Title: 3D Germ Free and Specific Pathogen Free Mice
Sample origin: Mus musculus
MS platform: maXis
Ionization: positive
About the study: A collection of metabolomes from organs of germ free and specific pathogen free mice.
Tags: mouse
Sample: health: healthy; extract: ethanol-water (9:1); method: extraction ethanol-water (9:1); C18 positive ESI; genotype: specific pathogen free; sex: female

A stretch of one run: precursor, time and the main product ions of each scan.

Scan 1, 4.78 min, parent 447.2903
mz,intensity
111.0829,12
119.0907,12
123.1242,12
140.0721,12
142.0823,13
155.1175,10
164.0916,11
165.0121,10
207.0342,14
209.0584,10
218.9032,10
222.9123,11
228.0732,12
238.9252,12
250.9828,13
251.0395,11
253.9580,12
259.0901,11
262.1354,10
268.8625,11
269.0483,10
271.0802,10
289.1461,12
314.2063,13
360.2430,14
364.8112,14
379.3272,11
447.2911,100

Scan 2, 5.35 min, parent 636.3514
mz,intensity
86.1068,14
109.1080,13
148.1229,11
184.0793,100
245.0663,12
250.1805,11
277.1157,11
317.0987,17
319.0379,12
319.0841,16
321.2039,11
350.4333,14
358.2048,12
382.1548,11
409.0761,11
423.2770,11
433.1822,12
451.1972,14
478.1730,14
480.1529,11
528.9875,11
532.2570,13
532.9772,13
543.6865,11
558.9251,12
561.2303,11
598.1304,15
636.3490,14

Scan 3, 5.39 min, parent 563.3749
mz,intensity
104.1156,12
131.0053,10
133.1067,11
135.1186,9
149.1017,10
155.0752,10
170.9940,12
184.0736,10
204.0701,9
237.0666,11
243.0506,13
247.1834,10
256.0877,13
275.0642,12
282.9799,9
292.1550,12
312.0251,11
319.0800,13
320.9113,9
322.2052,9
324.3819,14
328.9698,11
336.1654,9
383.1847,10
436.0908,9
456.4475,9
507.2109,9
563.3756,100

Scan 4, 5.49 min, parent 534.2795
mz,intensity
107.0559,9
117.0776,10
125.0237,12
145.0544,9
169.9741,8
177.0907,8
183.0682,8
184.0757,100
185.0963,9
195.0181,8
212.0927,8
214.1239,10
218.9678,11
258.1053,9
275.1270,8
289.1593,10
308.1433,12
326.2571,10
359.1569,8
375.1109,10
375.1533,8
388.8204,9
393.1913,9
403.2268,9
405.9377,9
455.2254,8
471.4156,8
475.2343,11

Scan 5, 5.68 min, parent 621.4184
mz,intensity
129.0742,12
136.0931,13
159.1262,14
183.1193,12
184.0783,30
202.1043,12
206.0827,13
255.2391,11
266.0373,10
267.1765,14
284.1816,10
285.2146,18
322.9872,11
324.0992,13
335.0693,13
335.2222,11
343.1148,12
343.2327,11
363.2141,11
385.1913,11
397.0634,11
413.2554,14
414.0802,11
418.1798,10
472.9143,11
485.3409,11
563.2139,12
621.4146,100

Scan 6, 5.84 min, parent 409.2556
mz,intensity
97.0358,15
105.0867,10
113.0038,11
132.0152,16
135.0909,12
139.1149,12
154.9467,14
155.0060,11
165.1192,10
167.0173,15
179.0430,20
184.0701,12
198.9658,13
199.1509,14
205.0312,11
215.0149,13
219.9366,10
257.0750,13
262.9533,14
269.1316,19
274.7415,14
295.1446,11
301.3043,16
309.1702,14
328.2242,15
364.6629,11
393.1914,13
409.2540,100

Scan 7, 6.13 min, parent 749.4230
mz,intensity
104.1150,9
119.0928,10
127.0969,9
129.0629,8
135.0909,9
179.1200,8
184.0769,13
279.0944,9
335.2087,9
346.1556,8
358.2119,8
363.2141,8
407.2644,8
409.1439,15
411.2697,9
415.2136,9
421.2504,9
435.8418,8
437.1126,9
437.1906,100
437.2498,9
438.1994,45
439.1954,9
440.1559,11
454.1699,9
457.2421,11
465.0881,10
587.0533,9

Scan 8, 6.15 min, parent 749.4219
mz,intensity
103.9629,7
184.0767,9
186.0873,5
191.1127,6
258.9490,7
301.9634,5
319.1556,5
353.0873,6
357.1929,6
363.2292,5
365.2246,10
370.8724,8
437.1921,100
437.2912,7
438.1396,6
438.1950,28
438.2686,8
440.2058,6
465.4824,6
482.7473,5
511.1132,6
540.8619,5
555.1007,5
563.3317,5
649.3377,6
651.3401,5
680.1376,5
689.0574,6

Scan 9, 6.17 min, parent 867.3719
mz,intensity
96.9261,11
98.0664,12
181.0592,12
184.0815,32
227.9407,15
228.0908,11
270.2589,12
330.9918,11
343.1257,12
354.1562,13
355.1033,15
361.9346,13
385.2068,18
411.1727,11
437.1900,20
438.1896,11
443.6909,11
453.1632,100
454.1664,51
455.1593,17
457.2556,22
493.1052,15
543.0507,11
545.3182,11
567.0839,11
676.9839,11
732.2511,11
835.4957,13

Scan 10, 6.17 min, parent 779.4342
mz,intensity
135.0076,8
144.9945,8
215.1313,7
251.0107,9
289.1929,9
313.2023,8
329.1284,10
346.9139,7
351.1832,9
363.1760,8
363.2163,7
363.9530,8
365.2313,8
408.1953,9
411.1687,7
437.1924,100
438.1987,24
440.2015,8
454.1590,7
455.2123,7
486.2344,10
509.1241,8
526.6575,11
548.1954,9
575.0119,7
575.8989,8
628.3567,8
777.4894,7

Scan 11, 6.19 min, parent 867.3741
mz,intensity
113.0672,6
184.1053,6
213.0637,6
218.9915,7
227.1045,6
243.1500,5
328.6819,6
335.2225,5
335.2626,6
355.1750,5
383.2241,6
435.2780,6
438.1954,10
451.9617,7
453.1680,100
453.2684,6
454.1688,42
455.1605,23
455.2343,5
456.1628,7
457.3616,6
459.2894,5
490.1177,5
560.7358,6
562.7145,5
565.1266,5
593.2011,5
647.0560,6

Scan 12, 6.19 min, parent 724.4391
mz,intensity
91.0613,11
104.1132,13
119.0951,10
142.9507,10
167.0816,10
184.0837,12
230.2246,10
234.1074,15
242.2860,11
273.0671,10
274.9789,10
311.1622,10
314.1745,14
335.2167,10
338.1258,10
354.0446,11
365.2441,14
366.2401,11
378.1666,11
411.1643,11
413.2599,14
437.1950,100
438.1926,40
439.1935,14
469.7256,13
534.2169,10
609.2905,10
629.0256,10

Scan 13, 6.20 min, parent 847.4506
mz,intensity
94.0730,5
119.0919,19
281.1375,5
415.2141,21
416.2118,8
433.2502,5
437.1923,100
437.2613,7
438.1934,13
439.2057,4
455.1621,4
537.3892,5
621.2821,5

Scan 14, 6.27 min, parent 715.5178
mz,intensity
101.0771,8
117.0962,17
158.1324,11
177.1463,8
195.1209,9
235.1303,10
239.1248,9
263.0339,10
281.7541,8
289.1932,8
294.2144,8
321.1465,10
335.2118,28
341.3094,8
352.1468,9
367.1525,12
367.2448,12
368.2575,8
369.1893,8
376.0895,11
401.2245,29
403.2382,8
407.2412,100
417.2617,8
424.3733,9
437.1917,10
496.7186,8
545.3698,8

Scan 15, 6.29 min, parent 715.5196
mz,intensity
117.0996,15
184.0801,12
209.1273,14
233.1686,14
291.2148,14
293.2094,12
321.1252,15
330.2729,13
335.2164,28
339.1975,13
357.1932,13
367.1510,14
369.1964,18
379.6948,14
387.1877,14
399.0586,14
401.2286,26
403.2136,15
403.2948,14
404.2335,12
404.2775,14
407.1763,23
407.2415,100
408.2411,15
437.1979,12
442.1393,14
472.3139,15
569.1977,14

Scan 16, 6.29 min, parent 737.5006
mz,intensity
107.9690,13
109.9379,15
167.0687,14
184.0757,21
187.1383,12
209.1129,14
269.1362,11
285.0034,13
327.6842,11
335.2244,13
343.1298,12
351.0250,12
362.1960,12
365.0831,16
366.2171,13
391.1899,12
398.1894,17
399.2075,12
407.2420,19
408.2421,11
409.1679,12
429.1657,12
437.1826,11
479.1643,12
479.2078,12
545.0775,11
554.8951,11
737.5002,100

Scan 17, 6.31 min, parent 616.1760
mz,intensity
91.0612,14
98.9878,11
139.0399,11
184.0769,14
188.9865,11
265.1758,10
275.9124,13
283.0202,17
285.0672,12
309.0619,14
335.2179,17
336.2245,11
348.2411,15
357.2008,11
364.1583,15
388.2642,13
403.2710,15
419.1970,10
437.1753,11
461.1742,11
477.4341,18
481.0765,11
498.1552,11
541.2879,11
543.1486,13
557.1639,60
558.1564,23
616.1718,100

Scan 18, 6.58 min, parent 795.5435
mz,intensity
86.1082,13
117.0995,14
184.0770,36
191.1158,18
298.2656,13
302.2991,15
313.2699,13
354.2955,13
384.2251,26
395.1691,13
396.1813,14
461.0508,13
469.0154,16
473.2178,13
478.2890,14
479.3389,13
480.5888,13
481.0813,14
502.3305,13
555.5750,16
570.2516,14
608.3787,13
616.1747,18
667.2711,15
761.1108,18
769.0063,13
785.6882,18
795.5485,100

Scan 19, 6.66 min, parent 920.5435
mz,intensity
104.1128,26
151.1472,12
184.0756,100
187.0828,12
332.0991,14
333.1976,12
383.2153,11
401.1532,11
437.1826,11
463.7508,14
473.9603,11
483.5201,11
496.3385,13
520.3260,11
553.2770,11
614.1809,14
616.1662,16
620.3989,13
647.5905,14
672.4034,16
730.0842,12
900.5179,17
902.5342,16
902.6511,13
904.5430,16
916.5569,15
918.5480,15
920.5400,39

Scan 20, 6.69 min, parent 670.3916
mz,intensity
104.0664,10
113.0017,9
113.0756,8
125.0037,37
149.0168,9
172.9152,13
172.9492,10
184.0768,100
203.0125,8
315.2711,8
327.1915,10
347.1773,8
357.1895,9
363.2119,13
371.1587,13
372.1640,9
391.2536,25
393.1757,9
393.2585,8
423.3053,10
443.1263,9
445.2001,10
487.2279,10
519.2893,9
539.1440,8
594.1628,9
616.1813,18
617.1735,16

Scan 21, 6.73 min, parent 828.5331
mz,intensity
100.0883,11
104.1129,10
154.0916,12
184.0744,22
188.1347,11
251.1683,13
313.2719,24
327.0330,11
352.1877,10
360.0538,13
414.0194,14
437.1998,11
459.2454,27
460.1242,11
460.2563,18
473.2774,10
518.3190,100
519.3156,34
519.3953,10
543.1990,12
549.3657,10
560.9846,10
580.1285,10
617.0275,10
618.2626,10
730.4020,10
796.7185,11
804.4240,10

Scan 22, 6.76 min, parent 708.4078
mz,intensity
71.9856,6
98.9997,7
104.1151,6
129.0630,6
167.0816,6
184.0405,8
184.0768,100
185.0875,7
186.0821,5
217.0016,5
241.0932,7
267.1248,7
273.1085,6
283.0939,6
334.2079,6
361.2006,8
363.0933,7
363.2486,7
388.2330,5
395.2576,6
396.2760,5
478.3318,8
506.2092,5
513.1427,6
577.2124,5
616.1652,6
706.3912,7
708.4135,17

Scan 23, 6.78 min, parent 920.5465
mz,intensity
123.0889,8
184.0760,100
282.2852,7
359.2326,7
364.2647,8
398.1500,7
407.1405,8
447.3167,7
461.2256,7
483.3160,6
498.2531,6
507.0684,7
529.1429,7
611.2500,8
617.1823,9
636.4159,9
676.4318,6
693.6737,7
698.2150,9
717.4653,7
722.4524,7
730.4193,7
794.9208,7
849.4771,7
860.7950,7
900.5046,16
906.4679,6
918.5320,22

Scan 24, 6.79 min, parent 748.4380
mz,intensity
104.1110,6
164.8308,5
182.0344,7
184.0768,100
185.0787,10
302.1228,6
306.0501,6
311.0747,6
331.1479,6
333.2094,5
335.2263,6
352.0241,7
374.2994,7
425.1849,6
428.1906,7
437.1975,6
441.2776,6
442.2985,7
454.3026,5
478.3220,6
478.9949,5
496.3469,6
518.3149,9
687.3220,8
708.1777,6
730.4268,11
746.4212,7
748.4269,6

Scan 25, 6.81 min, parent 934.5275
mz,intensity
123.9858,16
184.0761,100
185.0815,14
327.2275,13
341.3059,16
443.3608,15
459.2473,17
478.3279,22
479.3356,15
496.3364,46
518.3223,77
519.3171,25
519.3521,17
520.3182,15
521.3253,20
521.3752,16
534.2784,21
616.2384,15
749.4521,14
857.4329,14
897.5244,18
898.4936,21
914.4990,14
916.5087,15
931.5323,23
932.5118,18
932.6098,16
934.5183,28

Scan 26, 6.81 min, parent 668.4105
mz,intensity
104.1130,9
105.1173,8
109.9566,6
151.0547,6
161.0629,5
167.0919,5
184.0459,5
184.0760,100
185.0797,12
186.0765,5
303.2258,5
313.9596,5
339.1610,5
361.2358,5
377.2470,5
420.2029,5
454.2846,5
478.3262,9
496.3570,5
497.2240,5
506.5446,5
511.3565,5
516.1640,5
580.3544,11
632.3912,10
665.4503,8
666.3517,8
666.4025,8

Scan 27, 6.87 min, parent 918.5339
mz,intensity
104.1141,8
136.1651,7
184.0764,100
185.0858,8
186.0757,10
222.0969,8
469.1916,9
478.0121,8
496.3435,15
518.3184,19
544.3336,10
545.3397,8
616.1773,9
634.2112,7
677.2963,8
681.4611,8
832.4832,7
879.5059,7
880.5003,7
881.4347,8
899.4884,8
899.5386,8
900.5221,19
900.5793,8
901.5211,8
902.5319,9
916.5056,11
918.5296,33

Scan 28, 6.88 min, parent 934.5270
mz,intensity
97.9131,13
104.1110,12
105.1197,13
184.0767,100
185.0819,21
337.2747,11
339.3002,11
419.2514,11
419.2814,13
496.1697,11
496.3378,14
497.3389,17
518.3197,23
544.3380,11
564.5693,14
576.2863,11
624.3578,12
696.3358,11
723.4357,15
741.4524,13
771.3559,13
896.4974,19
898.5160,18
916.5287,24
925.5089,12
930.5714,11
932.5168,38
934.5288,37

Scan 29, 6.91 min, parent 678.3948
mz,intensity
125.0069,8
139.8569,10
159.1189,7
184.0763,100
185.0789,8
203.0722,9
218.1452,7
224.0238,7
275.2461,9
338.2613,8
341.2033,10
341.6662,7
347.2162,8
349.2342,20
350.2451,11
361.2814,8
365.2353,10
371.1679,9
380.1834,7
381.0560,8
381.1724,10
381.7120,8
422.1123,7
424.2592,8
505.0786,7
616.1773,27
617.1783,18
645.3737,7

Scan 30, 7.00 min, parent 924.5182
mz,intensity
183.1034,10
184.0783,12
185.0802,13
232.1136,10
233.0928,11
341.3061,10
438.2901,10
479.6913,11
481.3628,10
544.3362,15
545.3347,15
626.3408,15
631.4259,18
657.9581,11
777.4410,9
780.4202,9
848.5217,14
885.5016,16
906.5128,15
910.4703,11
920.5526,14
920.6353,10
921.5549,20
922.0118,100
922.4973,33
923.0003,31
924.5085,19
924.5243,14

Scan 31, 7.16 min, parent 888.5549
mz,intensity
117.0971,5
163.1889,5
175.1401,10
184.0766,100
185.0769,6
215.0997,5
216.0949,5
307.0281,5
339.2912,6
355.1994,5
377.0812,5
447.3588,6
496.3382,6
497.3440,6
560.2908,5
560.8254,5
594.3819,6
602.3361,7
644.3556,5
682.3074,5
850.5573,5
867.5027,10
868.5332,9
870.5431,6
871.5328,5
884.5062,5
886.5485,13
888.5581,15

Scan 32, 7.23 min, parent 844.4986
mz,intensity
114.0945,8
126.9558,8
146.0785,8
151.1524,8
184.0762,100
185.0850,11
227.0685,7
242.2828,8
271.0931,8
313.3258,8
355.1411,8
368.2780,8
467.2600,8
472.1713,9
527.3699,8
537.4237,8
572.3605,9
628.3524,9
667.5527,8
678.4278,8
679.3088,8
732.4347,8
800.4209,8
810.4119,9
812.4673,8
840.5317,8
842.4649,11
844.5085,16

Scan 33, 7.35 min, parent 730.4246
mz,intensity
169.0400,11
178.0683,9
184.0244,11
184.0773,100
209.1590,11
213.0985,12
219.0974,9
301.1561,12
315.1866,10
341.3093,16
342.3056,9
349.2328,21
350.2430,10
385.1840,10
391.2783,11
393.3020,12
437.2195,11
447.3209,13
465.3630,10
478.3314,10
538.5906,9
545.3516,10
548.3499,14
671.3477,23
696.3750,11
712.4375,10
727.4532,42
728.4580,17

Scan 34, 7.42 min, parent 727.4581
mz,intensity
133.0909,10
133.1092,11
146.9809,11
184.0776,100
185.0766,11
204.2579,10
256.0308,11
261.1098,10
335.1262,9
337.1032,14
341.3040,15
379.1298,9
379.2537,10
384.1821,11
387.2350,9
395.2005,10
400.1993,10
426.2554,9
426.3305,9
444.7936,9
467.3405,15
468.3266,9
539.4214,9
547.3555,9
579.3158,9
671.3593,9
724.4421,10
727.4579,49

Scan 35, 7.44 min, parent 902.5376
mz,intensity
104.1152,4
166.0684,7
184.0768,100
185.0795,12
341.3073,8
418.1765,4
478.3315,5
504.2984,7
526.2898,5
602.4360,4
763.4982,4
842.4537,5
866.5293,4
867.5272,5
882.4909,7
882.5355,5
884.5261,12
885.6024,5
898.5101,5
900.5256,13
902.5319,18

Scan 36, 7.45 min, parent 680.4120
mz,intensity
96.0126,4
97.0750,4
184.0765,100
184.1138,6
185.0782,10
185.1126,10
218.9561,4
240.0972,5
263.9342,5
273.2312,4
383.2123,5
396.1493,4
429.1534,4
443.2603,4
449.1935,5
507.3770,6
524.3773,7
618.3274,5
635.4431,4
646.3978,5
647.4213,7
655.5888,5
664.3109,4
677.3698,4
677.4333,5
680.4186,8

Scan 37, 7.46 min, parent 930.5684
mz,intensity
82.0227,6
86.1026,9
105.1173,7
125.0148,9
140.0761,6
177.0538,6
184.0764,100
185.0848,13
222.0968,7
298.0902,6
313.1113,6
462.2291,6
504.2975,7
510.7856,7
524.3663,7
525.3890,6
542.0373,6
546.3483,17
617.3145,6
857.5025,6
884.5296,6
897.5734,8
909.4802,6
912.4847,9
914.5643,8
927.6565,7
928.5350,16
930.5675,17

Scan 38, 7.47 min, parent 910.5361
mz,intensity
97.1122,18
113.0650,16
184.0769,100
296.1372,18
394.2603,16
438.2274,14
487.2744,14
529.1152,15
546.3555,18
552.2667,15
574.3455,15
612.3806,16
678.9412,14
724.4302,25
764.8602,17
771.4604,14
848.4213,16
849.4437,22
850.4267,17
850.4814,16
851.4688,20
892.5438,16
894.5947,14
896.5627,16
906.5098,16
907.5140,33
908.5305,27
910.5330,32

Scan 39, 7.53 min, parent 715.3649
mz,intensity
86.9623,6
115.0467,14
155.0143,5
171.0693,9
184.0773,44
189.0803,12
209.1417,5
267.2659,10
313.2697,5
331.8029,5
341.3051,13
343.3140,7
379.1839,7
393.2353,5
429.3141,5
451.1253,5
455.3344,100
456.3386,46
457.3450,8
479.3298,6
487.2767,6
494.3338,6
506.3568,5
524.4299,6
529.3617,5
530.3461,5
608.9961,6
636.4358,5

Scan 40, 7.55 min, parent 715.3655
mz,intensity
97.1103,15
104.1333,8
107.0581,8
126.1419,8
184.0759,100
184.1187,9
185.0829,8
189.0836,13
262.0517,8
265.1078,7
267.2625,11
279.2374,9
280.2681,7
339.2855,7
340.1354,8
341.3081,11
347.2244,7
387.2152,8
390.2722,7
391.2715,11
407.2888,8
432.1028,7
455.3351,44
456.3369,10
524.3738,7
525.3998,9
531.4041,8
599.3267,7

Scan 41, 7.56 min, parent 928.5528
mz,intensity
125.0021,9
183.9515,10
184.0757,100
185.0873,7
200.1115,7
221.1204,7
224.1188,7
299.1723,7
347.2181,7
485.3062,10
502.1162,7
502.7088,8
506.3567,16
526.3708,7
528.1829,8
537.3885,11
540.2986,7
602.3623,8
633.2053,7
646.3914,7
662.2785,9
867.4679,9
892.5407,8
894.5573,13
912.5563,9
924.5187,10
926.5479,7
928.5476,12

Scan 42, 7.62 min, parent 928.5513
mz,intensity
104.1151,6
184.0770,100
185.0798,10
186.0780,5
239.0849,7
341.3002,6
377.2705,5
453.2814,5
491.4038,5
537.3889,8
538.3977,5
586.4042,6
600.3203,5
604.3332,7
628.3465,5
662.3404,5
721.4752,5
727.4730,8
779.4100,5
783.4108,5
819.4069,5
888.4365,5
892.5665,7
900.5110,7
906.5161,5
912.5609,11
926.5505,7
928.5544,18

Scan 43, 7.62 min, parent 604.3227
mz,intensity
104.1192,8
121.1035,8
125.0052,8
127.0814,8
137.0666,10
170.9943,8
175.0653,11
175.1153,8
184.0777,100
194.0813,10
295.8365,8
298.1317,8
307.2372,8
317.2086,9
341.2978,17
346.0267,8
349.2437,10
366.1242,8
417.1689,10
443.2523,14
444.2598,8
463.2980,28
477.2738,8
481.3123,14
545.2451,8
561.2815,23
562.2878,13
604.3155,8

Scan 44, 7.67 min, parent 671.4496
mz,intensity
184.0759,11
293.2149,7
345.2533,4
347.2193,100
348.2232,22
349.2312,8

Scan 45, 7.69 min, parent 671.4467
mz,intensity
184.0775,12
347.2188,100
348.2231,23
349.2232,5

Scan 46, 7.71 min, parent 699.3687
mz,intensity
172.9935,5
173.0818,8
184.0761,21
185.0811,8
212.1997,5
261.0516,5
267.2734,6
341.3030,9
342.3142,7
347.2100,5
373.0270,5
375.2537,13
376.2555,8
377.2650,9
379.2557,7
395.3182,23
395.3739,5
396.3178,7
439.2912,5
439.3409,100
440.3458,18
441.3492,14
449.1974,5
463.3388,16
506.3697,6
525.0350,6
557.4544,5
643.3275,6

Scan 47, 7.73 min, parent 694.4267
mz,intensity
86.0982,5
97.0378,5
104.1130,4
110.0427,5
146.9905,4
149.0703,5
184.0765,100
185.0818,14
186.0902,4
191.1129,4
277.1421,5
331.1044,7
342.2982,5
348.2212,4
365.2137,4
367.2211,4
391.2822,5
399.2533,5
428.1740,4
439.3351,11
448.3135,4
461.3109,4
502.0001,5
506.3488,7
555.3558,7
692.4409,5

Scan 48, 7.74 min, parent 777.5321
mz,intensity
104.1272,10
125.0073,8
127.0096,8
184.0770,100
202.1242,9
211.0577,10
217.1246,8
221.1234,9
270.0959,8
287.0036,10
293.2198,9
329.1144,9
340.9315,10
351.1369,9
356.0934,9
395.3234,9
422.1080,9
442.1604,9
446.8416,10
447.2998,9
463.1913,10
506.3568,9
538.2584,9
593.3076,8
595.4091,9
715.3901,9
758.4698,10
777.5332,39

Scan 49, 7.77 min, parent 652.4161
mz,intensity
86.1026,6
140.0770,9
152.0728,5
173.1245,5
178.0233,5
184.0771,100
185.0836,8
219.0651,5
301.1423,5
321.2404,7
327.2312,5
341.3105,11
342.3251,6
352.1509,5
353.2074,5
356.2286,5
366.2916,6
367.2376,5
395.3626,5
401.1663,6
463.3403,32
513.3229,5
520.2776,6
616.1745,5
650.2711,5
650.3866,7
650.4335,6
652.4098,6

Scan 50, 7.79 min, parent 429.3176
mz,intensity
85.0344,5
109.0332,5
111.0850,5
121.0728,5
132.1067,6
134.0948,5
146.1026,5
181.1023,5
183.1329,5
184.0767,23
193.1961,6
219.9692,6
231.1726,4
242.1004,5
245.1129,4
286.1221,4
300.2013,5
311.3061,5
324.2212,6
324.3275,13
327.0781,5
328.0227,6
339.2709,6
341.2069,4
365.6508,7
371.1539,6
415.2910,5
429.3167,100

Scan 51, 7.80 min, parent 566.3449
mz,intensity
48.9838,8
85.0380,13
111.1124,12
113.1402,8
127.1599,13
135.1235,10
142.0350,10
153.0722,8
159.0684,18
163.1104,8
175.0635,15
181.0918,9
198.0531,8
204.2240,9
213.1162,8
243.2960,8
255.0215,11
294.3103,28
294.3167,20
295.3172,12
321.1257,8
341.3120,15
392.2928,11
398.4876,8
425.3273,100
425.7000,8
426.3299,24
427.3276,10
